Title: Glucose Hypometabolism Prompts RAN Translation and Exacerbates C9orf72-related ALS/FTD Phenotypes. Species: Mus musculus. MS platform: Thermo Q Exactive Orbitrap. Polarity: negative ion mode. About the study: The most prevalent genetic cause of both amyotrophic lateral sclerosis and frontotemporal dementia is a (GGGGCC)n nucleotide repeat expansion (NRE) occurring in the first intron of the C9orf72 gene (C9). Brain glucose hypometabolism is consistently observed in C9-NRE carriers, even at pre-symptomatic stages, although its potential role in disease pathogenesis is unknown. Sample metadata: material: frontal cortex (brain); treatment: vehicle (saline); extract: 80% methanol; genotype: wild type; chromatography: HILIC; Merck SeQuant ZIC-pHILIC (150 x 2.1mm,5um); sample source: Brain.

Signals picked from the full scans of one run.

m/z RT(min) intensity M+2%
127.897 8.75 3.3e4 -
254.026 8.75 3.1e4 -
254.029 8.75 3.0e4 -
142.983 8.75 2.4e4 -
315.927 8.75 2.2e4 -
159.077 8.77 1.8e5 -
256.086 8.77 1.0e5 -
82.972 8.77 3.9e4 -
219.014 8.80 3.1e5 -
338.073 8.80 1.3e5 -
125.900 8.80 5.5e4 -
323.055 8.80 4.7e4 -
237.025 8.80 3.1e4 -
236.041 8.80 2.6e4 -
144.030 8.82 2.7e5 -
126.019 8.82 1.7e5 -
192.033 8.82 8.6e4 -
242.043 8.82 6.1e4 -
320.010 8.82 5.8e4 -
218.030 8.82 2.4e4 -
291.007 8.82 2.3e4 -
268.049 8.84 1.3e5 -
218.963 8.84 1.2e5 -
200.067 8.84 8.1e4 -
317.995 8.84 3.2e4 -
164.028 8.84 2.5e4 -
139.999 8.84 2.4e4 -
182.013 8.84 2.4e4 -
336.057 8.86 6.8e4 -
84.990 8.86 2.7e4 -
350.109 8.88 1.3e5 -
89.046 8.88 8.0e4 -
135.031 8.88 6.6e4 -
125.900 8.88 5.6e4 -
253.009 8.88 5.0e4 -
376.064 8.88 5.0e4 -
311.062 8.88 4.8e4 -
138.023 8.88 4.4e4 -
365.085 8.88 3.4e4 -
335.012 8.88 2.5e4 -
359.038 8.90 1.8e5 -
436.964 8.90 1.6e5 -
267.025 8.90 1.2e5 -
375.033 8.90 5.8e4 -
201.004 8.90 5.5e4 -
110.985 8.90 3.5e4 -
423.054 8.90 3.2e4 -
288.996 8.90 2.8e4 -
280.997 8.90 2.6e4 -
182.057 8.90 2.2e4 -
152.996 8.90 2.2e4 -
137.035 8.92 3.0e5 -
175.024 8.92 2.9e5 -
157.014 8.92 1.5e5 -
395.046 8.92 1.2e5 -
393.031 8.92 1.0e5 -
266.015 8.92 8.7e4 -
168.078 8.92 7.0e4 -
407.046 8.92 6.0e4 -
349.028 8.92 4.1e4 -
139.007 8.92 3.3e4 -
221.089 8.92 2.1e4 -
173.093 8.94 2.1e5 -
367.100 8.94 3.5e4 -
141.022 8.94 2.0e4 -
122.025 8.97 1.3e5 -
173.082 8.97 6.6e4 -
132.868 8.97 5.2e4 -
175.072 8.97 3.5e4 -
273.002 8.97 2.4e4 -
155.046 8.99 2.3e5 -
203.067 8.99 9.6e4 -
157.050 8.99 8.9e4 -
345.013 8.99 4.6e4 -
272.100 8.99 3.1e4 -
381.067 8.99 2.6e4 -
381.009 8.99 2.5e4 -
271.105 8.99 2.4e4 -
190.072 8.99 2.1e4 -
313.114 8.99 2.0e4 -
119.030 9.01 2.6e4 -
142.020 9.03 1.7e5 -
363.023 9.03 6.9e4 -
143.021 9.03 3.5e4 -
125.000 9.03 3.1e4 -
128.040 9.03 3.1e4 -
124.986 9.05 1.4e5 -
217.048 9.05 1.4e5 -
125.028 9.05 1.0e5 -
125.900 9.05 6.7e4 -
124.984 9.05 5.4e4 -
315.039 9.05 4.9e4 -
244.067 9.05 3.5e4 -
258.921 9.05 3.0e4 -
329.066 9.05 2.7e4 -
150.019 9.05 2.7e4 -
227.077 9.05 2.7e4 -
284.267 9.05 2.5e4 -
406.902 9.05 2.3e4 -
126.056 9.05 2.1e4 -
307.070 9.07 2.5e5 -
122.025 9.07 1.4e5 -
79.957 9.07 6.8e4 -
316.034 9.07 6.8e4 -
219.045 9.07 4.8e4 -
285.045 9.07 3.7e4 -
114.031 9.07 3.5e4 -
158.910 9.07 3.4e4 -
115.015 9.07 2.8e4 -
300.953 9.09 2.0e5 -
299.955 9.09 1.8e5 -
125.991 9.09 1.8e5 -
315.003 9.09 1.6e5 -
206.994 9.09 9.8e4 -
454.911 9.09 9.6e4 -
202.968 9.09 7.2e4 -
106.981 9.09 6.1e4 -
135.031 9.09 5.9e4 -
272.972 9.09 4.7e4 -
214.833 9.09 2.5e4 -
212.834 9.09 2.2e4 -
335.065 9.11 7.4e4 -
283.035 9.11 4.9e4 -
138.031 9.11 2.2e4 -
130.957 9.11 2.1e4 -
347.076 9.14 2.0e5 -
383.114 9.14 1.8e5 -
125.029 9.14 9.0e4 -
239.039 9.14 4.8e4 -
108.996 9.14 4.3e4 -
167.035 9.14 3.2e4 -
161.035 9.14 2.2e4 -
145.025 9.14 2.1e4 -
124.987 9.16 1.5e5 -
363.093 9.16 6.1e4 -
333.050 9.16 3.5e4 -
224.803 9.16 3.4e4 -
170.833 9.16 3.1e4 -
358.923 9.16 2.6e4 -
156.991 9.18 2.0e5 -
281.099 9.18 1.6e5 -
365.075 9.18 1.3e5 -
127.076 9.18 8.6e4 -
292.049 9.18 4.6e4 -
257.054 9.18 4.5e4 -
276.931 9.18 3.8e4 -
257.139 9.18 3.0e4 -
226.801 9.18 2.5e4 -
223.020 9.20 1.3e5 -
305.023 9.20 6.2e4 -
221.078 9.20 5.0e4 -
125.900 9.20 4.3e4 -
254.961 9.20 3.6e4 -
119.039 9.20 3.1e4 -
245.043 9.20 3.0e4 -
263.012 9.20 2.6e4 -
154.947 9.22 1.1e5 -
310.902 9.22 5.4e4 -
336.898 9.22 4.5e4 -
340.924 9.22 3.0e4 -
195.906 9.22 2.9e4 -
233.924 9.22 2.9e4 -
387.026 9.22 2.3e4 -
101.035 9.22 2.1e4 -
135.971 9.24 2.0e5 -
232.924 9.24 1.8e5 -
267.072 9.24 1.8e5 -
99.006 9.24 1.8e5 -
173.957 9.24 1.6e5 -
247.057 9.24 4.8e4 -
230.103 9.24 4.3e4 -
234.976 9.24 3.8e4 -
328.964 9.24 3.7e4 -
236.953 9.24 3.1e4 -
128.030 9.24 2.8e4 -
174.954 9.26 1.1e5 -
262.768 9.26 7.6e4 -
205.083 9.26 7.1e4 -
352.104 9.26 4.8e4 -
260.771 9.26 4.7e4 -
233.978 9.26 4.4e4 -
440.947 9.26 4.1e4 -
181.009 9.26 3.8e4 -
229.996 9.26 3.3e4 -
246.981 9.26 3.2e4 -
292.891 9.26 2.9e4 -
362.969 9.26 2.8e4 -
251.040 9.26 2.2e4 -
210.931 9.29 1.4e5 -
286.912 9.29 9.4e4 -
352.707 9.29 6.6e4 -
354.704 9.29 6.2e4 -
292.946 9.29 6.0e4 -
364.984 9.29 5.6e4 -
442.962 9.29 5.3e4 -
272.883 9.29 5.3e4 -
288.909 9.29 4.7e4 -
116.972 9.29 3.8e4 -
264.766 9.29 3.5e4 -
382.995 9.29 2.7e4 -
250.986 9.29 2.2e4 -
300.870 9.31 3.6e5 -
194.905 9.31 1.9e5 -
188.905 9.31 1.7e5 -
378.847 9.31 1.1e5 -
316.739 9.31 9.5e4 -
89.002 9.31 8.0e4 -
381.030 9.31 7.3e4 -
372.970 9.31 5.3e4 -
401.057 9.31 5.0e4 -
116.928 9.31 4.8e4 -
209.934 9.31 4.7e4 -
318.737 9.31 4.1e4 -
356.702 9.31 3.9e4 -
301.869 9.31 3.4e4 -
316.916 9.31 3.3e4 -
268.075 9.31 2.2e4 -
305.081 9.33 3.2e5 -
161.009 9.33 1.4e5 -
217.835 9.33 1.0e5 -
404.938 9.33 9.7e4 -
238.050 9.33 9.6e4 -
234.999 9.33 5.7e4 -
225.030 9.33 4.9e4 -
126.909 9.33 4.4e4 -
338.004 9.33 4.4e4 -
279.098 9.33 4.3e4 -
253.093 9.33 4.2e4 -
305.055 9.33 4.1e4 -
119.039 9.33 3.5e4 -
317.001 9.33 3.0e4 -
223.046 9.33 2.4e4 -
431.104 9.33 2.4e4 -
141.055 9.33 2.2e4 -
302.000 9.33 2.1e4 -
393.080 9.35 1.9e5 -
164.038 9.35 1.7e5 -
275.054 9.35 1.5e5 -
217.083 9.35 1.4e5 -
383.046 9.35 1.1e5 -
216.013 9.35 8.1e4 -
243.027 9.35 6.9e4 -
390.981 9.35 6.3e4 -
277.050 9.35 5.1e4 -
361.054 9.35 4.6e4 -
139.007 9.35 4.0e4 -
344.038 9.35 3.7e4 -
321.080 9.35 3.2e4 -
204.087 9.35 2.4e4 -
259.129 9.35 2.3e4 -
88.988 9.35 2.3e4 -
215.837 9.37 2.2e5 -
327.012 9.37 1.3e5 -
366.989 9.37 1.2e5 -
398.119 9.37 1.2e5 -
128.010 9.37 1.2e5 -
302.072 9.37 1.0e5 -
241.094 9.37 7.8e4 -
317.947 9.37 5.8e4 -
253.009 9.37 5.6e4 -
270.046 9.37 5.5e4 -
784.149 9.37 5.1e4 -
215.993 9.37 5.1e4 -
320.062 9.37 5.1e4 -
410.098 9.37 4.3e4 -
359.119 9.37 3.4e4 -
334.963 9.37 3.0e4 -
256.019 9.37 3.0e4 -
371.083 9.37 2.3e4 -
245.024 9.37 2.3e4 -
158.126 9.37 2.2e4 -
216.036 9.39 7.6e4 -
421.028 9.39 6.9e4 -
142.998 9.41 3.2e5 -
175.072 9.41 2.3e5 -
344.102 9.41 1.4e5 -
232.094 9.41 8.1e4 -
469.167 9.41 6.6e4 -
312.130 9.41 6.4e4 -
349.161 9.41 5.7e4 -
225.061 9.41 5.6e4 -
203.103 9.41 3.7e4 -
463.093 9.41 3.4e4 -
356.065 9.41 3.0e4 -
351.030 9.41 3.0e4 -
370.098 9.41 2.7e4 -
191.039 9.41 2.4e4 -
150.056 9.41 2.4e4 -
209.989 9.41 2.1e4 -
427.125 9.43 2.1e5 -
353.072 9.43 1.2e5 -
573.219 9.43 9.9e4 -
308.098 9.43 9.9e4 -
221.066 9.43 8.9e4 -
644.267 9.43 8.4e4 -
171.006 9.43 8.1e4 -
775.336 9.43 7.1e4 -
426.130 9.43 6.9e4 -
540.216 9.43 6.1e4 -
346.127 9.43 5.9e4 -
269.087 9.43 5.4e4 -
114.028 9.43 3.4e4 -
391.020 9.43 2.6e4 -
79.031 9.43 2.2e4 -
286.069 9.43 2.0e4 -
302.101 9.45 3.3e5 -
419.178 9.45 1.2e5 -
294.069 9.45 6.5e4 -
338.120 9.45 6.4e4 -
318.096 9.45 6.3e4 -
671.286 9.45 4.9e4 -
208.082 9.45 4.3e4 -
413.131 9.45 2.8e4 -
128.040 9.45 2.7e4 -
213.026 9.45 2.4e4 -
158.989 9.45 2.2e4 -
292.072 9.47 1.7e5 -
312.093 9.47 1.6e5 -
324.057 9.47 1.6e5 -
169.098 9.47 1.1e5 -
306.046 9.47 1.0e5 -
154.087 9.47 5.6e4 -
322.078 9.47 3.2e4 -
237.008 9.47 2.7e4 -
215.092 9.47 2.6e4 -
157.014 9.47 2.6e4 -
178.051 9.47 2.1e4 -
780.372 9.49 6.9e4 -
119.069 9.49 2.3e4 -
130.056 9.51 3.0e5 -
310.115 9.51 1.7e5 -
370.146 9.51 1.1e5 -
518.234 9.51 1.1e5 -
177.034 9.51 6.8e4 -
280.072 9.51 5.1e4 -
911.442 9.51 4.7e4 -
279.065 9.51 4.3e4 -
304.068 9.51 4.0e4 -
168.030 9.51 3.5e4 -
395.099 9.51 3.3e4 -
245.043 9.51 3.3e4 -
250.056 9.51 2.3e4 -
130.101 9.53 2.8e5 -
649.303 9.53 2.3e5 -
122.025 9.53 1.5e5 -
132.033 9.53 4.7e4 -
118.918 9.53 2.9e4 -
284.110 9.53 2.7e4 -
226.050 9.55 1.3e5 -
262.128 9.55 1.1e5 -
342.054 9.55 1.0e5 -
168.035 9.55 9.9e4 -
97.028 9.55 7.9e4 -
228.039 9.55 7.4e4 -
171.077 9.55 4.2e4 -
299.105 9.55 3.6e4 -
378.084 9.55 2.9e4 -
113.061 9.55 2.6e4 -
523.270 9.57 3.1e5 -
166.039 9.57 2.6e5 -
149.045 9.57 2.5e5 -
187.097 9.57 2.5e5 -
89.037 9.57 1.2e5 -
285.082 9.57 1.2e5 -
916.478 9.57 1.1e5 -
297.108 9.57 1.0e5 -
293.997 9.57 9.7e4 -
125.900 9.57 9.0e4 -
321.105 9.57 6.2e4 -
297.046 9.57 6.0e4 -
224.034 9.57 3.8e4 -
139.051 9.57 3.3e4 -
414.182 9.57 3.2e4 -
253.130 9.59 3.3e5 -
293.069 9.59 2.9e5 -
284.029 9.59 8.5e4 -
143.046 9.59 8.3e4 -
279.035 9.59 6.8e4 -
433.193 9.59 6.2e4 -
304.980 9.59 6.2e4 -
322.089 9.59 6.2e4 -
190.072 9.59 5.9e4 -
228.064 9.59 5.6e4 -
202.083 9.59 5.1e4 -
273.120 9.59 4.9e4 -
173.045 9.59 4.8e4 -
127.897 9.59 4.6e4 -
205.052 9.59 4.6e4 -
101.061 9.59 4.0e4 -
265.019 9.59 4.0e4 -
313.004 9.59 3.3e4 -
87.020 9.59 2.8e4 -
272.073 9.59 2.3e4 -
211.083 9.61 1.9e5 -
88.018 9.61 1.8e5 -
299.087 9.61 9.9e4 -
220.094 9.61 5.5e4 -
130.266 9.61 4.0e4 -
130.022 9.63 3.5e5 -
88.037 9.63 2.2e5 -
